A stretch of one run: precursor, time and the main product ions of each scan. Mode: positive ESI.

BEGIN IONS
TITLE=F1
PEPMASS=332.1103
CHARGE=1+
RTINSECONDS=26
80.948 14
87.977 9
135.003 75
149.019 12
149.059 75
159.006 44
164.921 47
166.963 15
186.081 38
204.091 70
211.106 27
211.996 30
212.069 100
228.091 12
230.070 14
248.081 10
308.899 16
332.111 54
END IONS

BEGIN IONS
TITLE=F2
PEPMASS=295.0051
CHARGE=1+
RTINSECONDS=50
130.065 8
148.992 6
167.002 45
169.018 10
185.012 86
186.016 4
187.029 8
203.022 13
230.963 17
248.974 97
249.977 5
266.984 100
271.988 8
284.995 7
290.000 6
END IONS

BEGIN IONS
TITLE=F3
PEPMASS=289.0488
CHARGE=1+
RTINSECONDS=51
56.965 4
84.960 4
174.022 5
185.013 3
192.033 11
215.050 7
217.065 19
233.060 4
235.075 10
243.044 6
248.973 5
261.054 100
262.059 5
266.985 7
279.065 37
END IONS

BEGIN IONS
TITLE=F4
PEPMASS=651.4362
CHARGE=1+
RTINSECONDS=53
188.070 17
217.065 6
235.076 8
243.043 6
261.054 100
262.058 8
279.065 42
430.106 7
447.133 80
448.136 20
558.431 5
END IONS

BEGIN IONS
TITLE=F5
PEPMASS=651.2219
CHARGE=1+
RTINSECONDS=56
188.071 5
205.095 3
217.065 9
243.044 3
261.054 100
261.080 5
262.057 5
279.065 30
316.061 5
402.111 4
430.109 10
447.135 63
447.194 5
448.136 9
END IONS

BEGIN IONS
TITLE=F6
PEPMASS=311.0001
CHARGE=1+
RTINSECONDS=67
56.965 6
178.018 20
180.033 18
196.029 20
198.044 17
206.012 16
208.028 3
224.023 100
225.027 3
242.034 17
269.974 8
287.984 89
288.928 3
288.989 5
305.995 33
END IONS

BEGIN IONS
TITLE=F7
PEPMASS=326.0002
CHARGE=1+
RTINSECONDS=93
82.102 3
134.047 4
149.072 4
205.017 18
223.028 100
223.050 4
226.915 4
236.052 3
241.038 53
247.119 29
274.907 13
298.937 5
302.984 55
320.995 31
END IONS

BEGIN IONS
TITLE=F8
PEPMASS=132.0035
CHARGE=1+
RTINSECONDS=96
69.070 5
71.930 3
72.937 37
86.097 100
88.023 4
90.948 20
97.008 7
99.003 20
107.950 4
108.958 5
113.964 27
122.019 42
125.961 6
END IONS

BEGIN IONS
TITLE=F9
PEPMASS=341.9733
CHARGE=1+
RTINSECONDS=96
57.031 4
63.004 4
77.909 4
92.081 3
124.140 4
182.012 4
201.213 4
220.990 100
221.993 5
239.000 73
256.003 8
257.011 7
318.956 36
336.969 7
END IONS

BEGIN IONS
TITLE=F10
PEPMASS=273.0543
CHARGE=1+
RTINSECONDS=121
56.965 8
84.960 12
96.983 10
114.994 4
128.973 17
146.984 5
167.038 8
176.939 4
188.038 9
204.934 9
206.049 100
224.059 27
232.028 7
232.928 44
248.038 4
250.038 62
250.938 26
268.049 94
END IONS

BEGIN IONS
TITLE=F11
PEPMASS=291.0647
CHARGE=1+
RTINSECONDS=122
96.984 4
128.973 6
140.068 16
167.038 4
188.038 4
206.049 58
224.060 15
232.029 12
250.039 65
250.939 4
268.049 100
286.059 10
END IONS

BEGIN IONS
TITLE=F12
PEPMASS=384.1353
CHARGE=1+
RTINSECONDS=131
191.048 18
192.057 38
212.105 9
297.066 100
298.070 10
310.097 9
324.113 4
384.134 10
END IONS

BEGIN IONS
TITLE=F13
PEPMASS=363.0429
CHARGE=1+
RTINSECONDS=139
84.960 4
180.044 8
186.053 15
198.055 5
208.040 22
226.050 14
278.011 3
317.034 8
335.048 32
336.050 4
344.054 3
353.059 100
354.062 7
363.044 52
END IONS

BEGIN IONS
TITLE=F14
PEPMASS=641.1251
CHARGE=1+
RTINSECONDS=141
83.025 4
114.852 3
131.946 4
186.053 100
187.056 9
208.039 6
301.072 5
323.393 4
335.049 17
353.060 59
362.085 8
363.044 35
371.069 75
381.056 7
483.065 5
591.875 4
595.121 8
613.134 23
END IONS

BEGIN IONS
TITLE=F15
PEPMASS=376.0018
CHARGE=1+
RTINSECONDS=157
56.965 9
247.025 7
250.991 7
269.002 9
306.981 7
324.991 27
334.975 11
352.986 100
371.000 19
END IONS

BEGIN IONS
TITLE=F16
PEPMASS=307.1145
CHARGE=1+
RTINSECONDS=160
66.089 5
77.978 7
84.045 10
100.967 6
130.050 7
194.005 7
307.115 100
END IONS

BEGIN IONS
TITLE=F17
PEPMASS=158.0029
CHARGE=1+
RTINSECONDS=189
55.935 23
56.965 5
72.937 3
78.997 5
88.969 4
90.948 5
97.008 36
106.992 34
107.950 4
125.003 100
125.961 7
128.951 23
135.945 10
146.961 21
153.956 10
END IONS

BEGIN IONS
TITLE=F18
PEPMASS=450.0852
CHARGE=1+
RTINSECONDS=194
123.044 4
228.048 100
229.051 6
256.043 6
273.075 6
274.053 99
275.056 11
END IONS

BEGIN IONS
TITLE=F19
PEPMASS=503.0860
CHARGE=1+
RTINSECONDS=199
98.975 11
116.986 10
126.970 9
144.981 19
158.996 23
162.992 26
186.992 20
189.007 9
205.002 11
214.986 11
232.997 13
299.059 73
317.070 51
341.070 14
369.065 23
397.059 16
457.081 100
458.088 15
END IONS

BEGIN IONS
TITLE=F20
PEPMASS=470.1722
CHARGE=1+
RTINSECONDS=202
86.097 8
134.999 5
191.049 34
192.057 21
298.141 10
367.109 18
383.104 100
384.106 12
396.135 13
470.172 8
END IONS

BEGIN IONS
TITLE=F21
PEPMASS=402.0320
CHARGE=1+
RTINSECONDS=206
213.007 3
299.059 16
317.069 11
361.006 22
379.016 100
380.019 8
397.027 7
END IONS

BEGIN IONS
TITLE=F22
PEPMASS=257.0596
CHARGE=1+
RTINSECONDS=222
56.965 7
140.068 19
193.017 9
211.028 100
212.031 5
229.039 49
234.044 6
END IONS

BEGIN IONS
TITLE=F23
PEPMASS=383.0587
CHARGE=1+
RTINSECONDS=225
56.965 47
105.001 15
123.012 45
141.022 34
193.053 23
200.128 6
209.048 12
211.064 100
227.060 13
229.074 24
239.059 41
255.053 13
257.070 42
273.064 14
275.080 18
291.021 6
319.016 17
337.026 50
END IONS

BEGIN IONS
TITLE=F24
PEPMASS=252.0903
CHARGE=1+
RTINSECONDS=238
56.965 8
203.096 28
221.106 11
229.075 43
247.085 100
END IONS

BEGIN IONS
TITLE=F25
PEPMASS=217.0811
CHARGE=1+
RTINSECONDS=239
62.982 6
80.948 9
89.978 4
112.909 4
119.049 7
132.163 5
157.026 28
176.972 11
194.944 10
202.123 38
217.081 100
END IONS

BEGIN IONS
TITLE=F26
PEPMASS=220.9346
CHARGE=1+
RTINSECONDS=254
90.977 100
93.070 3
121.065 10
174.985 12
END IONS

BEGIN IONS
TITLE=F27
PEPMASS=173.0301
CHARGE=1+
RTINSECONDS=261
99.003 9
122.019 58
130.039 6
130.966 3
132.004 17
148.977 10
149.940 4
150.014 100
END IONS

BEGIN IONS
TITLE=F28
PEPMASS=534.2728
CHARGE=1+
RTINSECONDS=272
64.965 3
262.922 5
411.220 7
429.233 21
447.241 71
448.244 9
465.253 100
466.256 20
511.258 15
END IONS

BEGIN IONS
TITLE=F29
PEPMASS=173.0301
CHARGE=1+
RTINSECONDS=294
72.081 3
86.097 3
99.003 12
122.019 61
125.961 3
130.039 7
130.966 3
132.004 18
148.977 10
150.014 100
END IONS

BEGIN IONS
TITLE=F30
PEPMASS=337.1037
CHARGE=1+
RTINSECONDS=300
67.060 3
115.037 4
171.138 5
245.150 6
250.938 4
263.081 100
264.084 5
269.143 4
281.092 47
282.093 5
287.151 6
309.086 69
310.087 4
313.129 8
END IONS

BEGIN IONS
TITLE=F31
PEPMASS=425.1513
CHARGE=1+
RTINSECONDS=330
68.942 2
86.096 2
90.977 46
123.041 2
197.938 3
220.934 27
288.922 17
293.720 2
425.148 100
END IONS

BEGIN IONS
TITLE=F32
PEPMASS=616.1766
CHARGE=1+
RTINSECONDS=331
498.151 13
557.163 44
558.166 13
616.177 100
END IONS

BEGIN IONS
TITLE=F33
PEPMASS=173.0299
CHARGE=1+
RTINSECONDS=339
72.081 4
86.096 3
99.003 11
122.019 56
125.961 4
130.039 7
132.004 17
148.977 11
149.941 7
150.014 100
END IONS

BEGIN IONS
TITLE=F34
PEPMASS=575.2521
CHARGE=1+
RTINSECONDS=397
84.960 5
104.107 11
184.074 8
201.256 5
226.740 5
298.814 6
367.195 67
381.212 51
393.211 12
409.205 100
410.210 8
453.942 6
END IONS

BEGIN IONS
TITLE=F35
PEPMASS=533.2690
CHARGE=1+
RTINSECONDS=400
104.107 14
104.992 100
116.992 14
135.003 8
325.213 7
339.226 7
367.222 22
465.282 18
473.264 5
END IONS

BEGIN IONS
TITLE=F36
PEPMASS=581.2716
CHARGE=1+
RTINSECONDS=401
80.089 3
104.107 19
104.992 52
127.934 4
140.068 100
373.212 7
387.226 5
415.223 21
513.281 9
END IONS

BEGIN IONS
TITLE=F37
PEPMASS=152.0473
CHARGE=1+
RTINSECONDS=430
58.066 11
59.073 27
78.999 7
87.004 20
88.004 100
88.023 22
89.002 17
97.010 84
98.007 13
100.014 17
100.024 9
111.020 16
113.964 8
115.964 27
128.019 14
133.975 14
138.980 12
152.047 100
END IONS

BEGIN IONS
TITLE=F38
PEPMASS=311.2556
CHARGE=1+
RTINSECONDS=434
71.086 6
90.977 10
104.860 5
107.967 11
123.041 6
149.077 6
158.964 6
169.196 5
270.314 20
290.717 5
299.673 7
311.255 100
END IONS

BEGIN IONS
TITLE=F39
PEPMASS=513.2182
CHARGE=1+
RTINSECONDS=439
341.305 8
457.151 100
458.155 13
END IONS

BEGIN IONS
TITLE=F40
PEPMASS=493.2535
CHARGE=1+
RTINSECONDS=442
90.977 65
112.050 22
220.934 34
288.921 35
325.846 3
425.265 100
426.269 16
482.559 3
END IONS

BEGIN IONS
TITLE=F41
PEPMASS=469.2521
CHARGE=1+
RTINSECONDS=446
90.977 23
129.987 20
135.003 10
147.149 5
210.223 5
401.266 100
402.272 9
END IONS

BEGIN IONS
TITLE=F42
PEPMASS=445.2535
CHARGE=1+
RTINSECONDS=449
90.977 30
377.266 100
378.270 15
END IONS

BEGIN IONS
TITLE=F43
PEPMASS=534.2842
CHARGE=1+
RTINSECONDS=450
69.034 4
83.049 3
105.070 100
106.073 8
111.044 3
119.049 13
249.112 10
END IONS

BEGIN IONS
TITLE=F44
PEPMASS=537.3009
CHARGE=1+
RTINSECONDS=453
90.977 17
104.992 100
116.992 11
135.003 10
184.073 5
329.242 18
343.259 12
367.195 5
371.253 23
469.315 15
END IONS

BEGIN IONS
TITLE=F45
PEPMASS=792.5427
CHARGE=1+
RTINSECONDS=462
67.055 4
81.070 5
86.096 29
95.086 4
125.000 6
146.982 45
184.073 100
185.077 7
609.487 9
END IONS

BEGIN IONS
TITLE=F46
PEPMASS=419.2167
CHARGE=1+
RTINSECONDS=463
155.011 4
251.046 4
307.109 5
347.196 100
348.200 11
363.171 4
419.217 79
END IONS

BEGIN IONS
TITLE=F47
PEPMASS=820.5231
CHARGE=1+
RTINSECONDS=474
57.070 4
71.073 5
86.096 64
125.000 4
146.982 26
162.956 33
184.073 100
185.077 4
761.450 7
END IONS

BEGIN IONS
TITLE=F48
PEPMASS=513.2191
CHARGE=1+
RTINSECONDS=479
90.977 5
256.263 5
373.211 70
374.215 6
445.233 100
446.235 15
473.767 5
490.172 4
END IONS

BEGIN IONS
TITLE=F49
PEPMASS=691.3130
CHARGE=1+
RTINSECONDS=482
86.096 10
124.999 6
181.026 7
184.073 100
185.077 19
691.314 81
END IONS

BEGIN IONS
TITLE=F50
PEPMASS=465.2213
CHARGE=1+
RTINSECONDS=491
124.938 5
325.211 36
326.216 4
397.180 4
397.233 100
398.236 10
END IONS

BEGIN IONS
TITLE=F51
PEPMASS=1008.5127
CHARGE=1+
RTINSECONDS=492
71.073 5
86.097 61
146.982 100
148.124 5
172.010 5
180.018 4
263.970 5
313.273 6
377.037 5
554.327 5
621.485 11
660.532 6
END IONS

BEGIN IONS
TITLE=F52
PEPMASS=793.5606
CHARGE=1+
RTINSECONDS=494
86.097 20
125.000 6
146.982 14
184.073 100
185.077 9
186.077 3
END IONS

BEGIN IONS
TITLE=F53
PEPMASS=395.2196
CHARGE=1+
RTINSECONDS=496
116.972 31
116.984 21
145.016 19
157.015 19
158.995 35
173.011 61
174.990 66
177.006 45
185.010 16
187.027 22
189.005 83
191.021 18
203.022 23
209.084 17
313.167 34
331.178 100
349.189 54
367.201 21
END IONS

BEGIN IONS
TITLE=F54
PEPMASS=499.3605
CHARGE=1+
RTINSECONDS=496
90.977 16
158.964 10
196.182 1
226.952 12
499.360 100
END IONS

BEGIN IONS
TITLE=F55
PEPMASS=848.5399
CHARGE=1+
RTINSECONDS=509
81.070 4
86.097 51
146.982 61
184.073 100
185.076 7
597.484 10
721.473 3
780.547 4
END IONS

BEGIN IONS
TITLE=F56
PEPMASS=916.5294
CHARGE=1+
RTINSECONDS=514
57.070 3
71.073 4
86.097 47
95.086 4
146.982 100
184.073 6
533.995 3
568.326 3
597.488 15
721.477 5
780.550 12
798.645 3
END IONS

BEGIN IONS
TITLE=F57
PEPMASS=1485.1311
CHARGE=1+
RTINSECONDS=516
86.096 15
125.000 5
146.982 11
184.073 100
END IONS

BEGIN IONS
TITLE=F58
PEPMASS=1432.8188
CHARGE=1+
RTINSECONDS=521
57.000 5
59.067 5
86.096 52
142.951 7
146.982 100
184.073 49
334.284 6
379.091 9
544.477 8
1105.147 7
1301.366 8
END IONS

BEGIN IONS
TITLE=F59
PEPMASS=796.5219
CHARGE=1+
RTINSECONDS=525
86.096 26
125.000 5
146.982 14
162.956 7
184.073 100
185.077 4
END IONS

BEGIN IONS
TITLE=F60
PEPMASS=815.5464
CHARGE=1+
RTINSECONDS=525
86.096 15
125.000 5
146.982 9
184.073 100
185.077 12
END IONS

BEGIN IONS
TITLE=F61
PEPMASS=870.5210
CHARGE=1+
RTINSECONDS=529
71.073 3
86.097 52
91.054 5
95.085 5
146.982 100
184.074 22
247.225 3
313.273 5
466.156 4
619.469 26
743.463 7
802.530 7
805.531 4
END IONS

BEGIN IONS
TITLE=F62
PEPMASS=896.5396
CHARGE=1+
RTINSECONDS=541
52.080 6
86.096 76
104.945 7
146.982 100
151.840 6
184.073 15
277.769 6
358.748 7
585.483 8
620.971 7
645.475 8
END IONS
